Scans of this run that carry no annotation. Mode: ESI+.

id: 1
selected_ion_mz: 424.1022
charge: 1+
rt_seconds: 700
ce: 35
x: [259.0842, 260.1793, 276.9607, 278.1059, 295.0312, 296.1335, 349.0416]
ab: [555, 70, 999, 101, 656, 61, 179]

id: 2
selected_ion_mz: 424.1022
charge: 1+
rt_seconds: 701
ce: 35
x: [259.0052, 260.0058, 277.0242, 278.1218, 295.0252, 296.0928, 349.0958]
ab: [541, 80, 999, 104, 703, 75, 178]

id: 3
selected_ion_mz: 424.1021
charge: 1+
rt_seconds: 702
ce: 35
x: [259.0443, 260.0955, 277.0096, 278.0320, 294.9984, 296.1819, 349.0354, 406.1996]
ab: [575, 71, 999, 92, 741, 82, 194, 42]

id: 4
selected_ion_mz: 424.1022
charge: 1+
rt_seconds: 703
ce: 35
x: [259.0848, 260.0718, 276.9949, 277.9738, 295.0185, 296.0876, 349.0060]
ab: [565, 80, 999, 99, 746, 66, 177]

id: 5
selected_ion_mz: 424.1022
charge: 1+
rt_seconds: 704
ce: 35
x: [259.0471, 260.1481, 277.0256, 278.0433, 295.0067, 295.9706, 349.0689]
ab: [552, 77, 999, 101, 736, 72, 199]

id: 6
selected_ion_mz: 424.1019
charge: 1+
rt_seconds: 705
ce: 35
x: [259.0597, 260.0721, 277.0443, 278.1118, 295.0192, 296.0984, 349.1027]
ab: [531, 71, 999, 98, 665, 59, 153]

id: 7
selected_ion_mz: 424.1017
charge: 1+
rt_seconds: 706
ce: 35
x: [259.0294, 260.0957, 276.9648, 278.0559, 295.0659, 296.1912, 349.0695]
ab: [537, 85, 999, 95, 741, 70, 164]

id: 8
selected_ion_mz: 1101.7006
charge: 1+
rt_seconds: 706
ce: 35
x: [339.1943, 485.2632, 486.2771, 607.3945, 632.2632, 647.3215, 648.3358, 665.2501, 666.3206, 892.4091, 1043.4194, 1044.5602, 1083.5829, 1084.6432]
ab: [50, 112, 109, 83, 59, 235, 83, 999, 309, 130, 356, 82, 260, 145]

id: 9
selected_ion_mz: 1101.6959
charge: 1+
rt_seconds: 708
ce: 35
x: [485.3372, 486.2190, 504.2037, 607.2584, 647.2334, 648.3918, 665.2611, 666.2541, 859.3628, 892.3446, 1043.3958, 1044.5834, 1083.5804, 1084.5579]
ab: [128, 127, 67, 139, 226, 97, 999, 322, 68, 181, 401, 103, 271, 137]

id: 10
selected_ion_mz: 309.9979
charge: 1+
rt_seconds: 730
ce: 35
x: [175.0962, 180.1312, 202.0315, 208.1016, 209.1197, 244.0221, 245.1022, 265.8970, 267.0909, 279.9970, 280.9890]
ab: [89, 49, 306, 84, 109, 850, 215, 680, 52, 999, 110]

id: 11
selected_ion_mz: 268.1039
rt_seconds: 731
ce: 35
x: [136.1033, 137.1056, 239.9090]
ab: [999, 69, 49]

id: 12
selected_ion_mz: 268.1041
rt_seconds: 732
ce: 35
x: [136.1207, 137.1444]
ab: [999, 69]

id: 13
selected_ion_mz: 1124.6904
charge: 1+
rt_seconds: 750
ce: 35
x: [994.5721, 995.5978, 1065.6481, 1066.6522, 1067.6395, 1105.6239, 1106.6442, 1107.6744]
ab: [74, 43, 999, 599, 214, 279, 188, 48]

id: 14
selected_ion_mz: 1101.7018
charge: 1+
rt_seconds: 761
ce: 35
x: [339.1825, 485.2183, 486.3062, 607.3226, 647.2449, 648.3245, 665.2939, 666.3691, 891.6858, 892.3794, 1043.3174, 1044.5087, 1083.5018, 1084.5219]
ab: [63, 103, 76, 120, 234, 76, 999, 292, 59, 116, 340, 72, 202, 112]

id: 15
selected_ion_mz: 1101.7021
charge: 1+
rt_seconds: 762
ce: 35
x: [339.2367, 485.2847, 486.2911, 607.2488, 647.1931, 648.3354, 665.3109, 666.3680, 891.3918, 892.3655, 1043.4678, 1044.6017, 1083.5461, 1084.6476]
ab: [57, 127, 113, 112, 205, 86, 999, 284, 55, 124, 379, 90, 272, 126]

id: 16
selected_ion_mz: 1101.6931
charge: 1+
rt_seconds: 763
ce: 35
x: [339.3151, 485.2625, 486.1847, 607.2728, 647.2693, 648.2560, 665.2538, 666.2629, 745.3674, 891.4512, 892.3369, 1043.3997, 1083.5391, 1084.5627]
ab: [59, 116, 73, 103, 213, 64, 999, 248, 45, 57, 93, 317, 175, 109]

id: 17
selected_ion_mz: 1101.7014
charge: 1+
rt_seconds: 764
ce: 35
x: [339.3166, 485.2340, 486.1901, 607.2568, 647.2108, 648.3481, 665.2892, 666.2585, 833.9316, 892.3159, 1043.4229, 1044.5996, 1083.5812, 1084.5781]
ab: [70, 136, 89, 95, 243, 103, 999, 298, 58, 138, 370, 110, 193, 134]

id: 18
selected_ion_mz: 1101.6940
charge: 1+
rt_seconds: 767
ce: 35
x: [485.3223, 486.3272, 607.2380, 647.3167, 648.1628, 665.2916, 666.3497, 834.1805, 891.5426, 892.4222, 1043.3932, 1044.4324, 1083.4962, 1084.6034]
ab: [139, 82, 116, 210, 72, 999, 269, 78, 57, 146, 330, 70, 226, 115]

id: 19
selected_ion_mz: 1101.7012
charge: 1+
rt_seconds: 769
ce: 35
x: [485.3428, 486.2454, 607.2914, 608.3588, 647.3698, 665.2590, 666.3048, 891.6266, 892.4622, 893.3414, 1043.4366, 1044.3851, 1083.5343, 1084.5950]
ab: [65, 75, 81, 51, 220, 999, 385, 65, 129, 107, 359, 214, 187, 151]

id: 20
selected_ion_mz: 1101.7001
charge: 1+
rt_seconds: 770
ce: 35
x: [391.2042, 485.2335, 486.1442, 607.2316, 647.3116, 648.3893, 665.2762, 666.3857, 745.3391, 892.3326, 1043.3660, 1044.4872, 1083.5559, 1084.6445]
ab: [56, 98, 76, 87, 205, 65, 999, 307, 61, 129, 319, 85, 187, 105]

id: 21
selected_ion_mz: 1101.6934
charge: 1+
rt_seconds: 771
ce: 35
x: [339.1866, 485.2556, 486.2983, 607.2841, 647.2925, 648.4137, 665.2515, 666.3228, 859.5496, 892.3971, 1043.4120, 1044.4286, 1083.5403, 1084.4694]
ab: [45, 101, 105, 79, 206, 68, 999, 230, 42, 132, 301, 111, 207, 100]

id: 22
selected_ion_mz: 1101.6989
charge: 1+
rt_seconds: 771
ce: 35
x: [485.2875, 486.3197, 607.3997, 647.3252, 648.3370, 665.2356, 666.2339, 834.0309, 891.3184, 892.3639, 1043.3641, 1044.5259, 1083.5963, 1084.5067]
ab: [114, 95, 75, 175, 63, 999, 280, 52, 46, 128, 269, 67, 204, 75]

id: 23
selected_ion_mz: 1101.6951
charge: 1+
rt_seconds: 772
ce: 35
x: [339.2512, 485.1959, 486.2184, 607.2824, 647.2543, 648.3405, 665.2377, 666.3356, 891.3348, 892.2941, 1043.4099, 1044.5045, 1083.5564, 1084.6891]
ab: [49, 121, 87, 96, 220, 62, 999, 277, 45, 133, 327, 59, 211, 101]

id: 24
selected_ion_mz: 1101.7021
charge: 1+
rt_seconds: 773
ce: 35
x: [339.2525, 485.2685, 486.2588, 607.3672, 647.2712, 648.3879, 665.2483, 666.2322, 859.2728, 892.3204, 1043.4227, 1044.5563, 1083.5677, 1084.6672]
ab: [61, 117, 93, 76, 190, 73, 999, 240, 60, 122, 324, 72, 223, 112]

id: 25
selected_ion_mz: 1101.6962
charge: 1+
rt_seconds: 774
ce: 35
x: [339.2324, 485.2454, 486.2635, 607.3109, 647.2477, 648.4670, 665.2620, 666.2500, 891.4191, 892.3756, 1043.4218, 1044.5780, 1083.5266, 1084.5579]
ab: [90, 119, 127, 119, 236, 55, 999, 323, 65, 156, 381, 112, 234, 142]

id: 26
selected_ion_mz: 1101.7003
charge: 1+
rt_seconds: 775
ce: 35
x: [339.2196, 485.2770, 486.2750, 607.3167, 647.2733, 648.3493, 665.2324, 666.2448, 859.4562, 892.3981, 1043.3645, 1044.5126, 1083.5900, 1084.5686]
ab: [57, 132, 115, 120, 185, 67, 999, 222, 50, 121, 331, 60, 228, 103]

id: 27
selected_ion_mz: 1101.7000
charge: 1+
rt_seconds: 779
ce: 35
x: [485.2083, 486.2034, 607.2734, 632.3797, 647.2378, 648.1670, 665.2414, 666.2609, 891.4956, 892.4026, 1043.3756, 1044.5248, 1083.5293, 1084.5615]
ab: [139, 137, 118, 53, 242, 91, 999, 322, 61, 147, 407, 70, 244, 122]

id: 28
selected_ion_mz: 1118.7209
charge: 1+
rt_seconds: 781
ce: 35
x: [665.6630, 1098.3762, 1100.9941, 1101.6183]
ab: [52, 41, 129, 999]

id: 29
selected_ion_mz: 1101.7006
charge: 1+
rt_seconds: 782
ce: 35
x: [339.2186, 485.2806, 486.2939, 607.2739, 632.3142, 647.3232, 648.3051, 665.2616, 666.2242, 892.3419, 1043.4004, 1044.5272, 1083.5099, 1084.6901]
ab: [45, 117, 105, 61, 51, 198, 80, 999, 244, 150, 305, 75, 174, 120]

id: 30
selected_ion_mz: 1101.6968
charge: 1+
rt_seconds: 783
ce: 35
x: [485.2717, 486.2647, 607.3242, 647.2784, 648.3120, 665.2612, 666.2175, 745.3481, 892.3875, 1043.4305, 1044.4645, 1083.6193, 1084.5540]
ab: [110, 94, 74, 206, 73, 999, 278, 40, 140, 303, 72, 258, 109]

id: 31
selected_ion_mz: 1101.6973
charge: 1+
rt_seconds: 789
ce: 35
x: [485.2455, 486.2099, 607.2526, 647.2776, 648.2590, 665.2721, 666.2537, 834.3384, 891.4749, 892.3499, 1043.4413, 1044.4536, 1083.5780, 1084.6659]
ab: [104, 97, 84, 199, 70, 999, 186, 52, 53, 141, 348, 51, 239, 106]

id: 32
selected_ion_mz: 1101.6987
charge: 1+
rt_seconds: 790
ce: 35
x: [339.3257, 485.3193, 486.3367, 632.3505, 647.2382, 648.3508, 665.2623, 666.2615, 891.3436, 892.3345, 1043.4391, 1044.5952, 1083.6232, 1084.6239]
ab: [54, 113, 103, 58, 222, 75, 999, 283, 78, 146, 330, 72, 207, 97]

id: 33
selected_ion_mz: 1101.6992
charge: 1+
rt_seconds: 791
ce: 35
x: [485.3162, 486.3335, 607.2992, 632.4095, 647.2599, 648.3462, 665.2520, 666.3154, 891.4843, 892.3677, 1043.4207, 1044.4558, 1083.5374, 1084.5325]
ab: [125, 107, 87, 59, 201, 60, 999, 259, 45, 136, 323, 46, 182, 129]

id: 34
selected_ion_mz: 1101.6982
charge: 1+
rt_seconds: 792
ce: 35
x: [339.1888, 485.2389, 486.1948, 607.3093, 647.2527, 648.3821, 665.2500, 666.2532, 745.3369, 892.3345, 1043.3528, 1044.3384, 1083.5117, 1084.5858]
ab: [53, 124, 83, 116, 221, 76, 999, 258, 51, 133, 309, 99, 186, 112]

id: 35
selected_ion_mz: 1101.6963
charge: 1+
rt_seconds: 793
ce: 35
x: [485.1960, 486.2328, 607.3762, 632.2145, 647.2200, 648.1733, 665.2567, 666.2969, 859.2872, 892.3263, 1043.3794, 1044.4431, 1083.5911, 1084.6373]
ab: [117, 89, 87, 44, 181, 91, 999, 265, 49, 156, 353, 61, 257, 107]

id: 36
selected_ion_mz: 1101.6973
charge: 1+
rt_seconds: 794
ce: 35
x: [339.1658, 485.3845, 486.2736, 607.2941, 647.2321, 648.3548, 665.2442, 666.3658, 891.5291, 892.3936, 1043.4077, 1044.4960, 1083.5579, 1084.4459]
ab: [72, 97, 110, 101, 213, 56, 999, 210, 55, 124, 302, 85, 195, 110]

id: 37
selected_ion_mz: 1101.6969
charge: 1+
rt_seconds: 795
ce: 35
x: [339.2361, 485.3234, 486.2169, 504.2618, 607.2607, 647.2123, 648.3542, 665.2819, 666.3116, 892.3323, 1043.3693, 1044.4121, 1083.5703, 1084.5605]
ab: [64, 133, 99, 52, 120, 220, 70, 999, 259, 144, 313, 77, 212, 118]

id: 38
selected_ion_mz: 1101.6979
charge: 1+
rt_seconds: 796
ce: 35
x: [339.1624, 485.2327, 486.1920, 504.3580, 607.2549, 647.2529, 648.2341, 665.2683, 666.2831, 892.2762, 1043.3793, 1044.4231, 1083.6119, 1084.6771]
ab: [67, 159, 96, 48, 79, 235, 64, 999, 285, 112, 356, 63, 243, 147]

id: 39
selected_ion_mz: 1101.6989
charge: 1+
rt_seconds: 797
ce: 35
x: [485.2889, 486.3133, 607.1687, 632.2412, 647.2635, 665.2260, 666.2582, 745.3251, 834.2574, 892.3518, 1043.4762, 1044.6030, 1083.5956, 1084.6788]
ab: [162, 107, 107, 67, 204, 999, 254, 59, 59, 121, 378, 66, 223, 136]

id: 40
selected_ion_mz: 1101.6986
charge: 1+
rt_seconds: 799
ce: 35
x: [339.2387, 485.2485, 486.3392, 504.2928, 607.2487, 647.2877, 648.2894, 665.2589, 666.2472, 891.3502, 892.3668, 1043.3933, 1083.5518, 1084.6498]
ab: [56, 143, 89, 50, 81, 252, 56, 999, 263, 52, 144, 345, 222, 115]

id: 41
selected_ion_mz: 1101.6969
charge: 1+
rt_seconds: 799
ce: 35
x: [485.1653, 486.2434, 504.2959, 607.2955, 647.1982, 648.3208, 665.2583, 666.3472, 834.2163, 892.2070, 1043.3518, 1044.5177, 1083.6506, 1084.6621]
ab: [114, 126, 48, 105, 199, 88, 999, 317, 53, 150, 298, 111, 233, 125]

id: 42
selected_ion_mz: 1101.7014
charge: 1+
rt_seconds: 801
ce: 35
x: [339.0473, 485.2736, 486.2159, 607.3177, 632.3016, 647.2479, 648.2898, 665.2125, 666.3060, 892.3547, 1043.4260, 1044.3960, 1083.5560, 1084.6178]
ab: [46, 149, 80, 99, 65, 195, 104, 999, 263, 117, 353, 89, 225, 114]

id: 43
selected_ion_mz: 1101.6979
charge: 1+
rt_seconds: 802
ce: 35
x: [485.2621, 486.2699, 607.3192, 647.2635, 648.3577, 665.2715, 666.4172, 834.4221, 891.3826, 892.3324, 1043.3676, 1044.5172, 1083.6138, 1084.6686]
ab: [109, 91, 130, 201, 96, 999, 292, 69, 61, 126, 410, 123, 225, 97]

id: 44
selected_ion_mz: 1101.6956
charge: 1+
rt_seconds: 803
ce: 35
x: [485.2303, 486.2096, 607.2484, 647.2411, 648.2643, 665.2558, 666.3434, 859.4395, 891.4054, 892.3123, 1043.4180, 1044.5536, 1083.5441, 1084.6420]
ab: [129, 85, 86, 202, 66, 999, 240, 48, 56, 151, 372, 71, 242, 97]

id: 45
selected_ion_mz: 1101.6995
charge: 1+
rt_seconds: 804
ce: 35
x: [485.2142, 486.2140, 607.3225, 632.2170, 647.2328, 648.3080, 665.3014, 666.2889, 891.4724, 892.3375, 1043.3453, 1044.4772, 1083.6471, 1084.6410]
ab: [118, 81, 70, 47, 190, 55, 999, 216, 44, 105, 382, 75, 254, 100]

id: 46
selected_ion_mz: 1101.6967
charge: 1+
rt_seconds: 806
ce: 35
x: [485.2588, 486.2315, 504.1664, 607.3196, 647.2863, 648.3206, 665.2559, 666.3375, 891.5148, 892.3693, 1043.4227, 1044.5249, 1083.5885, 1084.6631]
ab: [125, 81, 58, 110, 220, 80, 999, 275, 57, 134, 309, 71, 182, 110]

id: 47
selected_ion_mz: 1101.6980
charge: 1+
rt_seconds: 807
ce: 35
x: [339.1535, 485.2947, 486.3550, 504.3130, 607.2825, 647.2041, 648.3083, 665.2716, 666.3167, 892.3318, 1043.4137, 1044.5004, 1083.5684, 1084.6194]
ab: [70, 179, 87, 55, 102, 217, 83, 999, 254, 132, 324, 64, 261, 94]

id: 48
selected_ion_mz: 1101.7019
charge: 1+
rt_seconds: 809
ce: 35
x: [485.1830, 486.1958, 504.1304, 607.1762, 632.3495, 647.2797, 648.2580, 665.2352, 666.2744, 892.2953, 1043.3982, 1044.3561, 1083.5973, 1084.5667]
ab: [124, 86, 53, 98, 53, 209, 84, 999, 288, 124, 314, 90, 189, 134]

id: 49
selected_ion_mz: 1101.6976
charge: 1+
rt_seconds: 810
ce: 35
x: [339.1466, 485.2164, 486.1690, 607.2805, 647.2201, 648.3866, 665.2231, 666.2695, 891.5209, 892.4563, 1043.4109, 1044.5394, 1083.5206, 1084.5154]
ab: [50, 125, 114, 79, 190, 68, 999, 296, 67, 143, 310, 92, 273, 152]

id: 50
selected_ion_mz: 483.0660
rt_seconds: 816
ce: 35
x: [334.9891]
ab: [999]

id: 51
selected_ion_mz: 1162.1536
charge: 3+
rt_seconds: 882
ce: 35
x: [966.2657, 1050.2279, 1067.3553, 1071.1967, 1098.4019, 1101.2516, 1112.6686, 1119.7096, 1142.5314, 1143.7562, 1362.8236, 1411.8109, 1619.7396, 1693.6101]
ab: [165, 318, 549, 125, 175, 999, 170, 154, 349, 445, 154, 231, 142, 143]

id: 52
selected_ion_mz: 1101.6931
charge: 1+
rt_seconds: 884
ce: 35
x: [339.0762, 485.2290, 486.1797, 607.3409, 647.2424, 648.2371, 665.2892, 666.3508, 891.3971, 892.3956, 1043.3810, 1044.5785, 1083.5815, 1084.6393]
ab: [51, 122, 93, 85, 237, 72, 999, 268, 63, 129, 344, 63, 206, 136]

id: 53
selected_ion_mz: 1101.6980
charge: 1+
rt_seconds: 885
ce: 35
x: [339.2838, 485.2771, 486.2193, 504.3629, 607.2838, 647.2302, 648.3469, 665.2838, 666.4123, 892.4034, 1043.3907, 1044.5294, 1083.5918, 1084.5730]
ab: [56, 144, 62, 58, 81, 223, 59, 999, 251, 141, 297, 73, 203, 117]

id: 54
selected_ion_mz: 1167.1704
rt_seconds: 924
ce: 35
x: [835.3407, 838.4128, 958.6093, 959.9921, 1034.8225, 1065.4822, 1090.2622, 1100.2456, 1118.3431, 1136.7460, 1141.0592, 1145.1864, 1146.2689, 1147.2225]
ab: [518, 291, 243, 224, 295, 278, 257, 236, 215, 652, 196, 999, 759, 211]

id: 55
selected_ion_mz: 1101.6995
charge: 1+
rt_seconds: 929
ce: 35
x: [485.3000, 486.2098, 504.3171, 607.2963, 647.2712, 648.3768, 665.3160, 666.3820, 891.5848, 892.3418, 1043.3854, 1044.5068, 1083.5544, 1084.5042]
ab: [135, 115, 54, 109, 223, 55, 999, 226, 54, 116, 316, 64, 216, 154]

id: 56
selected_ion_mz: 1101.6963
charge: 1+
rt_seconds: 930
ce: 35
x: [485.2678, 486.1768, 504.1933, 607.2604, 632.3766, 647.2657, 648.3606, 665.2261, 666.2218, 892.4044, 1043.4235, 1044.5209, 1083.5846, 1084.6780]
ab: [115, 102, 44, 67, 59, 167, 44, 999, 295, 84, 310, 93, 194, 105]

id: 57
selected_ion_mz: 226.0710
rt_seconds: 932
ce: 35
x: [180.1058, 181.1823, 196.1307, 208.0579, 209.0476, 210.1236]
ab: [336, 41, 71, 112, 999, 99]

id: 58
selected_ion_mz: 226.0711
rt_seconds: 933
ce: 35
x: [180.0942, 196.1039, 208.0500, 209.0555, 210.1108]
ab: [383, 85, 146, 999, 101]

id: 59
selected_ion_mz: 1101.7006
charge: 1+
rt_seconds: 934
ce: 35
x: [339.1231, 485.2603, 486.2113, 607.2403, 647.3187, 648.3165, 665.2384, 666.2520, 834.4432, 892.3461, 1043.3347, 1044.2794, 1083.5544, 1084.4735]
ab: [43, 150, 89, 122, 184, 58, 999, 273, 53, 105, 278, 83, 199, 109]

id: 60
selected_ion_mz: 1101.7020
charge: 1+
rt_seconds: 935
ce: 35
x: [339.0783, 485.2127, 486.2639, 607.2596, 647.2240, 648.2265, 665.2242, 666.3291, 892.2274, 1043.3909, 1044.4656, 1083.5266, 1084.6393]
ab: [54, 112, 132, 82, 216, 95, 999, 252, 131, 366, 57, 254, 98]

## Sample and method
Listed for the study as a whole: Arabidopsis thaliana, blank sample
MS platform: LTQ-FT (Thermo Fisher Scientific)
Sample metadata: organism: Arabidopsis thaliana; genotype: wild-type; tissue: leaf; ecotype: Col-0
Project: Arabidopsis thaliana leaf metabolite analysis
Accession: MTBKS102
